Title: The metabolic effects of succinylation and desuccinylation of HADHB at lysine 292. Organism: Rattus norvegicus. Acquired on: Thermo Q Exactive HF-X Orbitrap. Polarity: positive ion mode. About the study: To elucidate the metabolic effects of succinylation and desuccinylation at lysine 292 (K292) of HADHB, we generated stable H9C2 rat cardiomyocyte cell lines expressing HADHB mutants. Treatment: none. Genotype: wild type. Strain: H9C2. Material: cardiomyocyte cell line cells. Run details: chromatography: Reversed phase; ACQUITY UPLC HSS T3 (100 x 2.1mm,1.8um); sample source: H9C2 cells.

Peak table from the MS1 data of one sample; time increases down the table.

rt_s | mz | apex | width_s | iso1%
340 | 79.8268 | 1.1e6 | 7 | -
340 | 186.0761 | 1.0e6 | 51 | -
340 | 313.2359 | 9.9e5 | 27 | -
340 | 163.1483 | 7.7e5 | 16 | -
341 | 84.0812 | 6.3e6 | 113 | -
341 | 79.5734 | 4.8e6 | 11 | -
341 | 90.5074 | 4.6e6 | 72 | -
341 | 120.0256 | 2.7e6 | 11 | -
341 | 91.5052 | 2.7e6 | 39 | -
341 | 181.1588 | 1.7e6 | 12 | -
341 | 95.0608 | 1.6e6 | 100 | -
341 | 759.9823 | 1.5e6 | 7 | -
341 | 104.0306 | 1.3e6 | 23 | -
341 | 142.1227 | 1.3e6 | 28 | -
341 | 748.5195 | 1.2e6 | 10 | -
341 | 519.1418 | 1.1e6 | 13 | -
341 | 112.0507 | 1.1e6 | 131 | -
341 | 171.1379 | 8.5e5 | 12 | -
341 | 109.1015 | 6.7e6 | 11 | -
341 | 334.2941 | 5.7e6 | 9 | 20
341 | 199.1694 | 3.6e6 | 11 | -
341 | 701.5529 | 1.9e6 | 10 | -
341 | 205.1589 | 1.8e6 | 9 | -
341 | 96.9222 | 1.0e6 | 11 | -
341 | 187.0648 | 8.4e5 | 11 | -
342 | 113.0170 | 4.7e6 | 74 | -
342 | 389.2115 | 4.6e6 | 6 | 24
342 | 207.1744 | 1.5e6 | 14 | -
342 | 90.5828 | 1.1e6 | 11 | -
342 | 467.3328 | 1.1e6 | 13 | -
342 | 102.0383 | 1.0e6 | 13 | -
342 | 179.1069 | 8.2e5 | 13 | -
343 | 384.3089 | 9.8e6 | 10 | 21
343 | 299.0623 | 4.0e6 | 4 | -
343 | 202.1804 | 2.2e6 | 8 | -
343 | 90.5797 | 1.6e6 | 11 | -
343 | 94.5463 | 1.6e6 | 50 | -
343 | 197.1534 | 1.2e6 | 11 | -
343 | 227.1645 | 9.9e5 | 10 | -
344 | 343.2946 | 8.4e6 | 5 | 20
344 | 240.2323 | 4.9e6 | 4 | -
344 | 322.0783 | 3.8e6 | 4 | -
344 | 447.2019 | 2.7e6 | 3 | -
344 | 133.0650 | 2.0e6 | 5 | -
344 | 396.3320 | 1.0e6 | 14 | -
344 | 338.3428 | 8.8e5 | 7 | -
344 | 235.1327 | 3.6e6 | 4 | -
344 | 145.0647 | 3.6e6 | 4 | -
344 | 293.1390 | 3.5e6 | 5 | -
344 | 328.1753 | 1.5e6 | 4 | -
344 | 720.5513 | 1.5e6 | 20 | -
344 | 233.1175 | 1.3e6 | 9 | -
344 | 212.2376 | 1.0e6 | 11 | -
344 | 89.0796 | 9.7e5 | 14 | -
344 | 211.1333 | 8.3e5 | 4 | -
345 | 132.5313 | 7.7e6 | 59 | -
345 | 253.1440 | 5.2e6 | 5 | -
345 | 428.3350 | 4.8e6 | 11 | 23
345 | 207.1384 | 3.2e6 | 5 | -
345 | 222.0553 | 1.7e6 | 79 | -
345 | 244.1900 | 9.3e5 | 7 | -
345 | 95.0690 | 7.8e5 | 3 | -
346 | 268.9981 | 1.4e6 | 17 | -
346 | 165.1640 | 1.4e6 | 12 | -
346 | 191.1064 | 1.1e6 | 5 | -
346 | 251.1264 | 9.5e5 | 4 | -
346 | 115.9645 | 9.2e5 | 14 | -
346 | 102.1280 | 7.9e5 | 6 | -
347 | 211.1693 | 8.9e6 | 7 | 13
347 | 95.0861 | 8.6e6 | 7 | -
347 | 229.1794 | 7.6e6 | 6 | -
347 | 193.1586 | 6.6e6 | 8 | 14
347 | 175.1482 | 5.4e6 | 6 | -
347 | 494.4051 | 4.8e6 | 8 | 27
347 | 83.0861 | 1.1e6 | 11 | -
347 | 165.1275 | 9.8e5 | 15 | -
347 | 121.0234 | 9.7e5 | 6 | -
347 | 472.3600 | 9.5e5 | 11 | -
347 | 612.1813 | 9.2e5 | 10 | -
347 | 111.0440 | 9.1e5 | 11 | -
347 | 183.0100 | 8.8e5 | 16 | -
347 | 129.0912 | 8.3e5 | 5 | -
347 | 199.1325 | 6.9e6 | 5 | -
347 | 84.0449 | 5.7e6 | 101 | -
347 | 195.1012 | 3.2e6 | 3 | -
347 | 297.1330 | 2.4e6 | 8 | -
347 | 625.5174 | 1.8e6 | 17 | -
347 | 279.0938 | 1.6e6 | 5 | -
347 | 183.1741 | 1.5e6 | 10 | -
347 | 163.1120 | 1.3e6 | 12 | -
347 | 125.0599 | 1.3e6 | 5 | -
347 | 169.1224 | 1.1e6 | 8 | -
347 | 164.0666 | 8.6e5 | 4 | -
347 | 173.0787 | 7.7e5 | 7 | -
348 | 139.9877 | 5.4e6 | 74 | -
348 | 751.5406 | 1.8e6 | 16 | -
348 | 538.4337 | 1.7e6 | 12 | -
348 | 722.5071 | 1.3e6 | 15 | -
348 | 180.0448 | 1.1e6 | 67 | -
348 | 544.4082 | 1.0e6 | 8 | -
348 | 85.0654 | 9.5e5 | 16 | -
349 | 500.3779 | 1.9e6 | 10 | -
349 | 583.3247 | 7.4e5 | 7 | -
349 | 131.5394 | 7.3e5 | 5 | -
350 | 272.2585 | 3.9e6 | 14 | 14
350 | 288.2528 | 2.9e6 | 5 | -
350 | 186.2215 | 2.4e6 | 13 | -
350 | 83.0553 | 9.1e5 | 7 | -
351 | 184.1694 | 2.6e6 | 5 | -
351 | 224.1282 | 1.4e6 | 17 | -
352 | 145.0647 | 8.0e6 | 5 | -
352 | 368.2560 | 3.7e6 | 5 | -
352 | 219.1499 | 2.5e6 | 4 | -
352 | 254.2479 | 2.0e6 | 15 | -
352 | 177.0912 | 2.0e6 | 3 | -
352 | 753.5571 | 1.4e6 | 22 | -
352 | 296.1310 | 1.2e6 | 5 | -
352 | 718.5311 | 1.2e6 | 8 | -
352 | 247.1330 | 1.1e6 | 5 | -
352 | 216.1958 | 1.1e6 | 4 | -
352 | 611.1825 | 8.7e5 | 6 | -
353 | 168.1384 | 5.1e6 | 5 | -
353 | 278.1748 | 4.9e6 | 4 | -
353 | 746.5590 | 3.6e6 | 14 | -
353 | 237.1488 | 2.8e6 | 8 | -
353 | 289.1583 | 2.5e6 | 8 | -
353 | 251.2005 | 2.4e6 | 11 | -
353 | 251.1645 | 2.3e6 | 11 | -
353 | 219.1378 | 1.8e6 | 6 | -
353 | 503.2985 | 1.2e6 | 11 | -
353 | 792.5836 | 1.2e6 | 6 | -
353 | 370.3554 | 1.1e6 | 11 | -
353 | 203.1797 | 1.1e6 | 13 | -
353 | 480.3097 | 1.1e6 | 12 | -
353 | 759.9822 | 1.1e6 | 5 | -
353 | 199.1803 | 1.0e6 | 5 | -
353 | 763.6049 | 1.0e6 | 9 | -
353 | 767.5731 | 8.6e5 | 8 | -
353 | 138.0549 | 8.4e5 | 9 | -
353 | 265.0905 | 7.8e6 | 4 | -
353 | 269.2108 | 7.6e6 | 10 | 15
353 | 207.0320 | 5.2e6 | 3 | -
353 | 272.2213 | 4.7e6 | 4 | -
353 | 254.2107 | 4.1e6 | 4 | -
353 | 759.5767 | 4.0e6 | 6 | -
353 | 252.0172 | 4.0e6 | 5 | -
353 | 266.0693 | 2.4e6 | 4 | -
353 | 241.0740 | 2.4e6 | 3 | -
353 | 776.5544 | 1.2e6 | 11 | -
353 | 219.1015 | 1.2e6 | 3 | -
353 | 178.1232 | 9.0e5 | 4 | -
353 | 202.9694 | 8.9e5 | 11 | -
353 | 127.1231 | 8.5e5 | 16 | -
353 | 136.9402 | 7.7e5 | 5 | -
353 | 115.0950 | 7.7e5 | 9 | -
354 | 266.0875 | 4.2e6 | 3 | -
354 | 324.2291 | 2.4e6 | 4 | -
354 | 528.3086 | 2.0e6 | 24 | -
354 | 527.3199 | 1.7e6 | 20 | -
354 | 729.5844 | 1.6e6 | 17 | -
354 | 772.5856 | 1.4e6 | 11 | -
354 | 345.2657 | 1.3e6 | 42 | -
354 | 101.0714 | 1.2e6 | 7 | -
354 | 467.3333 | 1.1e6 | 7 | -
354 | 375.1938 | 9.4e5 | 4 | -
355 | 768.5557 | 1.4e6 | 5 | -
355 | 108.0449 | 1.4e6 | 58 | -
355 | 270.2788 | 1.1e6 | 10 | -
355 | 359.2804 | 1.1e6 | 4 | -
355 | 626.5261 | 7.6e5 | 8 | -
356 | 219.1743 | 8.6e6 | 8 | 13
356 | 237.1846 | 5.7e6 | 8 | -
356 | 808.5840 | 2.8e6 | 18 | 47
356 | 96.0449 | 8.1e5 | 11 | -
356 | 347.2993 | 5.3e6 | 7 | -
356 | 195.1378 | 2.3e6 | 8 | -
356 | 702.5512 | 1.9e6 | 21 | -
356 | 726.5371 | 1.7e6 | 9 | -
356 | 313.2739 | 1.2e6 | 12 | -
356 | 191.1432 | 9.7e5 | 8 | -
357 | 97.0653 | 5.6e6 | 4 | -
357 | 109.0651 | 5.1e6 | 4 | -
357 | 429.1911 | 4.6e6 | 14 | -
357 | 274.2252 | 4.5e6 | 3 | -
357 | 447.2013 | 2.2e6 | 5 | -
357 | 201.1640 | 1.9e6 | 13 | -
357 | 161.1323 | 1.8e6 | 16 | -
358 | 172.1696 | 2.5e6 | 4 | -
358 | 277.1781 | 1.7e6 | 15 | -
358 | 90.0742 | 1.3e6 | 6 | -
359 | 91.8464 | 8.6e6 | 3 | -
359 | 845.6787 | 8.0e6 | 3 | -
359 | 435.3018 | 7.0e6 | 5 | 42
359 | 91.7387 | 5.8e6 | 3 | -
359 | 790.6130 | 5.6e6 | 5 | -
359 | 217.1887 | 5.5e6 | 3 | -
359 | 233.1541 | 5.2e6 | 6 | -
359 | 413.3202 | 4.9e6 | 5 | -
359 | 177.0915 | 4.4e6 | 4 | -
359 | 746.5666 | 4.2e6 | 4 | -
